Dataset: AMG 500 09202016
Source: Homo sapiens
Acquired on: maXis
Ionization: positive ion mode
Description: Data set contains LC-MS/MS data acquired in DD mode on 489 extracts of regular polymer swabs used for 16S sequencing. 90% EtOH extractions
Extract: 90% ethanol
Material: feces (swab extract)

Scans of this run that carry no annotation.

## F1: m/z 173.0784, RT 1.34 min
large, over 10% at m/z 173.0811, 150.0161, 132.0055, 146.0572.
small, up to 10% at m/z 86.1010, 130.0021, 125.9646, 111.0787, 144.0103, 148.0058.

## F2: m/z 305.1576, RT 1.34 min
large, over 10% at m/z 305.1539, 129.1093, 303.1473, 195.0145, 187.0350, 201.1071, 263.9019, 247.0525, 303.0788, 123.0424.

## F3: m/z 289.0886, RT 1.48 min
large, over 10% at m/z 289.0872, 146.9420, 97.9676.
small, up to 10% at m/z 281.1204, 287.1464, 287.2364, 103.0748, 234.9497, 224.0077, 248.0546.

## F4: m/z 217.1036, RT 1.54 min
large, over 10% at m/z 170.1548, 162.9792, 150.9998, 123.0807, 194.1240, 95.0498, 198.1801, 193.9875.

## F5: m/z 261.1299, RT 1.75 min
large, over 10% at m/z 261.1290, 109.1034, 243.9022, 170.0597, 149.9965, 151.9831, 245.1094.
small, up to 10% at m/z 235.0859, 151.9148, 198.9658.

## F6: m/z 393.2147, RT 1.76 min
large, over 10% at m/z 393.2092, 347.1812, 264.9653, 244.0059, 105.0356, 136.0783, 149.0263, 179.0175.
small, up to 10% at m/z 229.8800, 146.9872.

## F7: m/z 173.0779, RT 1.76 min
large, over 10% at m/z 173.0766, 167.9511, 150.0150, 100.0385, 149.9420, 110.0340, 131.9273, 122.0206, 147.0007, 120.9808.

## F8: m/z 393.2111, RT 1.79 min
large, over 10% at m/z 393.2103, 347.1862, 149.0247, 365.1984, 120.0907.
small, up to 10% at m/z 325.1371, 162.9940, 265.9756, 235.1341, 81.0662.

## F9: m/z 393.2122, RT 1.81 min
large, over 10% at m/z 393.2084, 347.1864, 365.1995, 329.1790, 331.2194, 383.2302, 325.1479, 83.0864, 97.0279, 192.0001.

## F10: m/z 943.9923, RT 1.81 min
large, over 10% at m/z 943.9897, 395.3630, 581.5377, 684.2223, 788.7894.
small, up to 10% at m/z 669.6696, 570.0458, 705.6810, 540.0223, 486.8260.

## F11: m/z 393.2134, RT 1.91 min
large, over 10% at m/z 393.2137, 346.9511, 348.2002, 153.9702, 149.0216, 325.1580, 338.9077, 390.8287, 347.1971, 81.0750.

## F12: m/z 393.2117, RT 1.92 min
large, over 10% at m/z 393.2101, 347.1928, 370.2055, 348.1910, 206.8664, 299.0644, 329.1840, 247.0787, 325.1443, 118.9792.

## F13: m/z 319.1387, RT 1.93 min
large, over 10% at m/z 319.1345, 312.8815, 123.0790, 127.0849, 158.0853, 221.8922, 261.1427, 204.9402, 193.0347, 301.8411.

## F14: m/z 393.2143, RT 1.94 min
large, over 10% at m/z 393.2100, 149.0219, 348.1972, 365.1959, 241.0520, 355.8379, 355.1941, 291.0571, 138.9845, 255.0851.

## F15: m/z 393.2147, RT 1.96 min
large, over 10% at m/z 347.1850, 327.1619, 348.8830, 149.0155, 159.9711, 148.0634, 175.0230, 277.0855, 284.0996, 83.0216.

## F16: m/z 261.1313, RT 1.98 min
large, over 10% at m/z 261.1293, 114.9694.
small, up to 10% at m/z 100.0754, 118.9384, 130.0816, 198.1859, 129.0515, 219.9933, 225.0641, 170.0592.

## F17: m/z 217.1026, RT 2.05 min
large, over 10% at m/z 217.1039, 144.0800, 151.9360.
small, up to 10% at m/z 193.0070, 156.0632, 172.1318, 157.9702, 95.0853, 155.0607, 170.1247.

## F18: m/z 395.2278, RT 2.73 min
large, over 10% at m/z 89.0608, 133.0847, 393.2107, 166.0902, 177.1151, 188.1025, 144.0783, 87.0437, 393.2962, 283.1732.

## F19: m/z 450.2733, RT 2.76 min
large, over 10% at m/z 89.0610, 133.0852, 102.0681, 177.1122, 124.0833, 80.0557, 146.0958, 166.0912, 144.0782, 447.7378.

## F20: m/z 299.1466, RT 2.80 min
large, over 10% at m/z 299.1460, 130.0648, 297.1675, 81.0719, 84.0802, 159.0653, 145.0501, 245.1484, 143.0945, 216.1235.

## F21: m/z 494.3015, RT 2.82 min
large, over 10% at m/z 89.0606, 133.0849, 398.3449, 124.0801, 193.0470, 102.0643, 155.1002, 189.1240, 349.1726, 221.1393.

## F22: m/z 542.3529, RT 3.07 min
large, over 10% at m/z 199.1328, 133.0840, 200.1322.
small, up to 10% at m/z 542.3565, 507.3219, 109.1011, 331.2111, 177.1110, 89.0584, 243.1499.

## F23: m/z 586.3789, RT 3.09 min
large, over 10% at m/z 199.1325, 89.0608, 133.0851, 200.1365, 177.1122.
small, up to 10% at m/z 586.3777, 225.1404, 221.1391, 243.1576, 109.1003.

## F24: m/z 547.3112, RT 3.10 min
large, over 10% at m/z 547.3083, 199.1343.
small, up to 10% at m/z 133.0860, 89.0629, 375.2039, 545.3361, 132.0778, 177.1118, 203.1827, 171.1220.

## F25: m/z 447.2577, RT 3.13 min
large, over 10% at m/z 447.2553, 430.3337, 128.0697, 431.3363, 428.3176.
small, up to 10% at m/z 161.1350, 193.0475, 121.1009, 135.1173, 199.1460.

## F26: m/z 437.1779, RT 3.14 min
large, over 10% at m/z 437.1760, 377.1584, 235.1323, 378.1560, 317.1494, 175.1127, 143.1045.
small, up to 10% at m/z 133.0984, 130.0710, 380.1823.

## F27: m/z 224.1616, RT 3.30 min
large, over 10% at m/z 224.1606, 209.0167, 95.0849, 121.0667, 81.0697, 149.0638, 207.0285.
small, up to 10% at m/z 184.0506, 164.1140, 171.9644.

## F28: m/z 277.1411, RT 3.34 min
large, over 10% at m/z 277.1393, 259.1688, 197.1186, 260.1771, 84.0943, 208.8105, 217.1516, 213.0699, 87.0434, 275.2742.

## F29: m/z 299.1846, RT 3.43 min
large, over 10% at m/z 299.1822, 135.1194, 121.1017.
small, up to 10% at m/z 111.0519, 173.0393, 79.0589, 90.9773, 187.1563, 263.2004, 257.2421.

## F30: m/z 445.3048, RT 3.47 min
large, over 10% at m/z 445.3009, 203.1431.
small, up to 10% at m/z 189.1601, 147.1116, 435.1932, 133.0741, 430.3051, 116.0689, 128.0632, 367.1644.

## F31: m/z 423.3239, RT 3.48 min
large, over 10% at m/z 405.3106, 257.1896, 81.0707, 131.1154, 120.0844, 187.1156, 387.3007, 220.1216, 157.0957.
small, up to 10% at m/z 133.0908.

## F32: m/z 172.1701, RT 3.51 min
large, over 10% at m/z 172.1714, 97.1008.
small, up to 10% at m/z 143.0792, 112.9884.

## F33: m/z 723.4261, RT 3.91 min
large, over 10% at m/z 411.2514, 412.2526, 413.2673.
small, up to 10% at m/z 721.4231, 429.2628, 405.1615.

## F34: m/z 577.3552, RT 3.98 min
large, over 10% at m/z 577.3566.
small, up to 10% at m/z 575.3763, 295.2270, 455.9452, 519.2496, 199.1722, 375.1979, 95.0838, 177.0865, 314.2243.

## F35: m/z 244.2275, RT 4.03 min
large, over 10% at m/z 202.2175, 244.2258, 184.2096.
small, up to 10% at m/z 203.2227, 226.2199, 203.2012, 86.0959.

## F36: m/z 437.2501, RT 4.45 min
large, over 10% at m/z 437.2495, 121.1011, 435.2306, 377.2283.
small, up to 10% at m/z 299.2630, 379.2149, 91.0522, 317.2067, 433.1936, 418.2768.

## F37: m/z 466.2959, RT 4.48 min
large, over 10% at m/z 155.0106, 98.9835, 126.0240, 325.2737, 466.2955, 173.0189, 171.1398, 142.0334, 327.2079, 323.2726.

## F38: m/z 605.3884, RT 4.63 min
large, over 10% at m/z 605.3884, 602.3923.
small, up to 10% at m/z 603.4067, 117.0688, 289.2172, 419.2316, 227.2023, 214.1879, 213.1827, 177.1178.

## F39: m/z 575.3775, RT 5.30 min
large, over 10% at m/z 575.3774, 573.3629.
small, up to 10% at m/z 121.0644, 133.1014, 457.2874, 89.0606, 227.2082, 375.2009, 429.2488, 517.3695.

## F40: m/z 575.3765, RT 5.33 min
large, over 10% at m/z 575.3772, 573.3615.
small, up to 10% at m/z 133.0868, 147.1176, 375.1994, 437.3335, 135.1197, 165.0923, 429.2552, 407.3365.

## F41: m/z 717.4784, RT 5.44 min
large, over 10% at m/z 717.4763.
small, up to 10% at m/z 133.0839, 715.4689, 355.2651, 255.2287, 227.2073, 277.7993, 159.1166, 419.2181, 89.0613.

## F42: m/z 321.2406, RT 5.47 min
large, over 10% at m/z 321.2381, 133.1028.
small, up to 10% at m/z 145.0980, 305.2540, 95.0475, 172.1497, 292.1071, 210.2267, 147.1131, 319.3020.

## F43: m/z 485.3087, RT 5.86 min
large, over 10% at m/z 485.3100, 483.3161.
small, up to 10% at m/z 135.0826, 89.0620, 256.2438, 322.2356, 78.0206, 120.9944, 162.0257, 483.3610.

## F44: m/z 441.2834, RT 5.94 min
large, over 10% at m/z 441.2843.
small, up to 10% at m/z 109.1008, 95.0888, 165.0907, 107.0829, 177.1607, 123.0468, 383.3858, 438.2952, 439.2220.

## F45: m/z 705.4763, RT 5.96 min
large, over 10% at m/z 705.4774.
small, up to 10% at m/z 184.0734, 703.5031, 227.1965, 89.0608, 587.3612, 527.3309, 703.4325, 647.3760, 702.4500.

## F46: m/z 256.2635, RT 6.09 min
large, over 10% at m/z 256.2617, 88.0764.
small, up to 10% at m/z 102.0924, 171.1377, 171.9771, 172.1735, 115.0745, 167.1450, 187.1658.

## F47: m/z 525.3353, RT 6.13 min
large, over 10% at m/z 525.3331, 283.2629, 523.3267, 89.0610, 284.2670.
small, up to 10% at m/z 133.0860, 177.1116.

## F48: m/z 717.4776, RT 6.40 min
large, over 10% at m/z 717.4763.
small, up to 10% at m/z 283.2634, 199.1694, 171.1366, 309.2787, 714.5352, 715.4678, 284.2660, 172.1423, 227.1986.

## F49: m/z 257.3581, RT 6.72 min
large, over 10% at m/z 89.0987, 95.1276, 117.1417, 103.1202, 81.1054, 111.1286, 109.1466, 83.0863, 97.1070, 157.1877.

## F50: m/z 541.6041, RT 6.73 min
large, over 10% at m/z 541.6032, 89.0985.
small, up to 10% at m/z 133.1426, 539.5851, 177.1873, 87.0827, 124.1342, 540.0925, 81.1047, 146.1536.

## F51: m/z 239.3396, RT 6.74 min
large, over 10% at m/z 95.1269, 109.1483, 81.1062, 151.1600, 208.1226.
small, up to 10% at m/z 85.1023.

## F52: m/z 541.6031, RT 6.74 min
large, over 10% at m/z 541.6041, 133.1424, 89.0986, 539.5805, 177.1891, 540.0860.
small, up to 10% at m/z 87.0825, 102.1128, 134.1469, 95.1275.

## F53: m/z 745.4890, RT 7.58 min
large, over 10% at m/z 745.4907, 311.2954, 743.4951.
small, up to 10% at m/z 742.5170, 283.2605, 312.3004, 227.1995, 741.4974, 126.0223, 255.2368.

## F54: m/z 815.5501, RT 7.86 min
large, over 10% at m/z 815.5490, 589.3573, 227.2018.
small, up to 10% at m/z 813.5763, 590.3596, 228.2054, 811.5955, 812.6130, 199.1680, 255.2342.

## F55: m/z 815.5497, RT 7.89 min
large, over 10% at m/z 815.5482, 227.2001, 589.3558.
small, up to 10% at m/z 813.5746, 457.2737, 812.6038, 590.3720, 531.3554, 228.2009, 165.0890.

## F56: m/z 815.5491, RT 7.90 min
large, over 10% at m/z 815.5503, 227.1992.
small, up to 10% at m/z 589.3530, 255.2331, 311.2921, 199.1743, 811.5938, 457.2764, 83.0859, 117.0938.

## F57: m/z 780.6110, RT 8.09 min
large, over 10% at m/z 227.2006, 228.2055, 283.2636.
small, up to 10% at m/z 171.1384, 199.1693, 255.2312.

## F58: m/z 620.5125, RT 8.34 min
large, over 10% at m/z 227.1992, 283.2633, 171.1402, 228.2062, 255.2325, 257.2259, 199.1708.
small, up to 10% at m/z 620.5089, 301.2541, 281.2314.

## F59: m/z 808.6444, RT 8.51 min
large, over 10% at m/z 227.2004, 255.2317, 311.2950, 171.1380, 808.6513, 312.2987, 256.2357, 228.2040, 283.2634, 199.1699.

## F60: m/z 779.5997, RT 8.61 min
large, over 10% at m/z 227.2005, 255.2313, 256.2337, 283.2639, 228.2039, 117.0914, 199.1699.
small, up to 10% at m/z 311.2935, 171.1392, 175.1325.

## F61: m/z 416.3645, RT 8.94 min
large, over 10% at m/z 151.0753, 416.3653, 191.1071, 150.0682, 177.0915.
small, up to 10% at m/z 123.0814, 205.1218, 135.0822, 152.0789.

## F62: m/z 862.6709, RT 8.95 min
large, over 10% at m/z 227.2004, 309.2787, 858.6368, 310.2817, 228.2044, 859.6414.

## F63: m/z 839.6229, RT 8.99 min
large, over 10% at m/z 839.6225, 227.2007, 836.6845, 283.2636.
small, up to 10% at m/z 255.2320, 837.6907, 228.2041, 309.2778, 284.2671, 310.2815.

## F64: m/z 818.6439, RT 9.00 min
large, over 10% at m/z 814.6103, 227.2006, 309.2793, 815.6135, 310.2819, 816.6168, 228.2040.

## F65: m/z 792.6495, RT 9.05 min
large, over 10% at m/z 227.2005, 283.2629, 792.6556, 255.2313, 284.2658, 228.2029.
small, up to 10% at m/z 256.2356, 311.2935, 199.1705, 309.2816.

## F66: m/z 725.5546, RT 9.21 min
large, over 10% at m/z 725.5538, 309.2775, 227.1986.
small, up to 10% at m/z 416.3141, 310.2864, 121.1018, 311.2955, 341.2850.

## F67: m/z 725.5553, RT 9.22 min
large, over 10% at m/z 725.5531, 309.2778, 227.1990.
small, up to 10% at m/z 416.3188, 310.2871, 76.0405, 311.2939, 85.1023, 341.2784, 309.2365.

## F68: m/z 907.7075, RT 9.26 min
large, over 10% at m/z 255.2323, 283.2638, 311.2952, 227.2014, 312.2987, 256.2366, 284.2672.
small, up to 10% at m/z 228.2042.

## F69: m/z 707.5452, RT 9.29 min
large, over 10% at m/z 707.5417.
small, up to 10% at m/z 227.1982, 705.6020, 284.2715, 199.1506, 703.4893, 313.2672, 704.5875, 704.5170, 89.0630.

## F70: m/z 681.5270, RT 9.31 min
large, over 10% at m/z 681.5269, 664.6212.
small, up to 10% at m/z 227.2021, 311.2937, 665.6257, 280.2665, 262.2519, 646.6171, 151.1470, 263.2570.

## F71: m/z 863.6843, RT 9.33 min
large, over 10% at m/z 255.2324, 283.2629, 227.2003, 311.2944, 256.2359, 284.2677, 312.2989.
small, up to 10% at m/z 228.2043.

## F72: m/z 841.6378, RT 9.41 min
large, over 10% at m/z 841.6372.
small, up to 10% at m/z 837.6887, 255.2315, 283.2632, 838.6866, 227.2028, 228.2034, 284.2651, 312.2961, 839.6929.

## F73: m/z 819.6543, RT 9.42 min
large, over 10% at m/z 255.2315, 283.2634, 311.2926, 227.2010, 284.2656, 256.2320.
small, up to 10% at m/z 312.2923, 228.1985.

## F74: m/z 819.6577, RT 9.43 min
large, over 10% at m/z 311.2951, 227.1996, 255.2327, 283.2652, 256.2328, 228.2039, 312.2960, 284.2649.

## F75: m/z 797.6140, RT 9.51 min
large, over 10% at m/z 797.6136.
small, up to 10% at m/z 284.2659, 541.3724, 283.2619, 227.1988, 255.2289, 793.5598, 513.3449, 256.2293, 311.2972.

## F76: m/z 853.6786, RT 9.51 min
large, over 10% at m/z 853.6772.
small, up to 10% at m/z 311.2974, 312.2964, 283.2627, 284.2671, 851.5928, 212.9102, 755.3737, 168.9758, 239.1439.

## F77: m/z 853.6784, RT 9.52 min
large, over 10% at m/z 853.6768.
small, up to 10% at m/z 311.3010, 284.2681, 283.2655, 849.7253, 851.7183, 569.4200, 851.5410, 285.3010, 312.2987.

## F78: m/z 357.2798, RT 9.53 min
large, over 10% at m/z 357.2817, 83.0864, 159.1143, 95.0866, 121.1075, 163.1533, 109.1030, 321.2672, 135.1207, 247.1722.

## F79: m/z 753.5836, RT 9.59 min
large, over 10% at m/z 753.5853.
small, up to 10% at m/z 311.2958.

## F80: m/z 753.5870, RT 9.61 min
large, over 10% at m/z 753.5867.
small, up to 10% at m/z 311.2968, 255.2338.

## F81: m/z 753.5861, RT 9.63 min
large, over 10% at m/z 753.5852.
small, up to 10% at m/z 255.2303, 165.0932, 227.1976, 751.5511, 133.1015, 237.1642, 284.2619, 618.4748, 710.3654.

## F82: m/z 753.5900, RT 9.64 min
large, over 10% at m/z 753.5847.
small, up to 10% at m/z 366.3073, 714.5866, 95.0894, 165.0953, 201.1640, 171.1118, 679.0020, 311.2392, 750.5009.

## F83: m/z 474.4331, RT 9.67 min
large, over 10% at m/z 165.0931, 166.0935, 429.3709, 474.4268.
small, up to 10% at m/z 149.0881, 191.1077, 166.9943, 240.2395, 190.0996, 168.0954.

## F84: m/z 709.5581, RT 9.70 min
large, over 10% at m/z 709.5591.
small, up to 10% at m/z 707.4524, 509.3770, 124.8598, 707.4838, 228.2212, 676.0361, 608.3855, 121.1046, 133.1010.

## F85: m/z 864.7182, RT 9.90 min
large, over 10% at m/z 283.2642, 864.7176, 284.2663.
small, up to 10% at m/z 311.2903, 255.2328.

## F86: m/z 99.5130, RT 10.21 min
large, over 10% at m/z 97.0095, 88.0052, 96.0102, 92.9478, 96.9840, 87.0046, 97.0266.

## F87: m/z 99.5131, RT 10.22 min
large, over 10% at m/z 97.0104, 88.0059, 92.9482.
small, up to 10% at m/z 98.0109, 79.0007, 96.9088, 87.0046, 85.1049, 89.0039.

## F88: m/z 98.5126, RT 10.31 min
large, over 10% at m/z 87.0049, 96.0099, 97.0103, 95.0113, 78.0001, 88.0047, 86.0075.
small, up to 10% at m/z 88.0222, 90.9472, 87.0740.

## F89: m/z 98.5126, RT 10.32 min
large, over 10% at m/z 96.0094, 87.0047, 95.0116, 97.0057.
small, up to 10% at m/z 90.9470, 88.0058, 87.0591, 95.0287, 86.0107.

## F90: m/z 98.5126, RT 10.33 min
large, over 10% at m/z 96.0108, 87.0051, 95.0140, 88.0045, 90.9501.

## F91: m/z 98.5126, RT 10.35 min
large, over 10% at m/z 96.0099, 87.0051, 95.0119, 86.0062, 97.0083, 90.9474.
small, up to 10% at m/z 88.0266, 76.0175, 86.9519.

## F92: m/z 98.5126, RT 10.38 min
large, over 10% at m/z 96.0095, 87.0044, 95.0132.
small, up to 10% at m/z 78.0027, 86.0117, 89.0091, 87.0633.

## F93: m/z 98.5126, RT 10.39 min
large, over 10% at m/z 87.0056, 96.0098, 86.0061, 95.0119.
small, up to 10% at m/z 90.9493, 86.9624.

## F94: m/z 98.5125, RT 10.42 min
large, over 10% at m/z 96.0098, 87.0045, 86.0077, 95.0137.
small, up to 10% at m/z 90.9491, 97.0100.

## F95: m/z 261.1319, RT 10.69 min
large, over 10% at m/z 235.8626, 149.9778, 226.9655, 239.0210, 128.9819, 237.9463, 239.9209, 256.9218, 215.9120, 219.9876.

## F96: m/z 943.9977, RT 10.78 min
large, over 10% at m/z 943.9988, 860.8086, 176.0293, 544.5281, 685.9471, 759.5399, 810.1058, 543.5527, 814.2202, 612.1107.

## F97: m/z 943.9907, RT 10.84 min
large, over 10% at m/z 943.9880, 517.4090, 454.6749, 842.4714.
small, up to 10% at m/z 408.3035, 677.0792, 531.9672, 409.1889, 131.9282, 497.7008.

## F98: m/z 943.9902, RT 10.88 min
large, over 10% at m/z 944.0040, 543.0750, 862.5075, 649.4691, 784.0263, 828.5345, 424.2007.
small, up to 10% at m/z 180.8926, 380.8947, 530.2119.

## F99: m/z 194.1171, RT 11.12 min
large, over 10% at m/z 194.1161, 135.0457, 112.9968, 179.9209, 177.9762, 168.9873, 140.9937, 166.9712, 136.9315, 133.0843.

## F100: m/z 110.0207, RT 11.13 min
large, over 10% at m/z 87.0048, 86.0063, 95.0133, 96.0101, 99.9466, 99.0119, 90.9028.
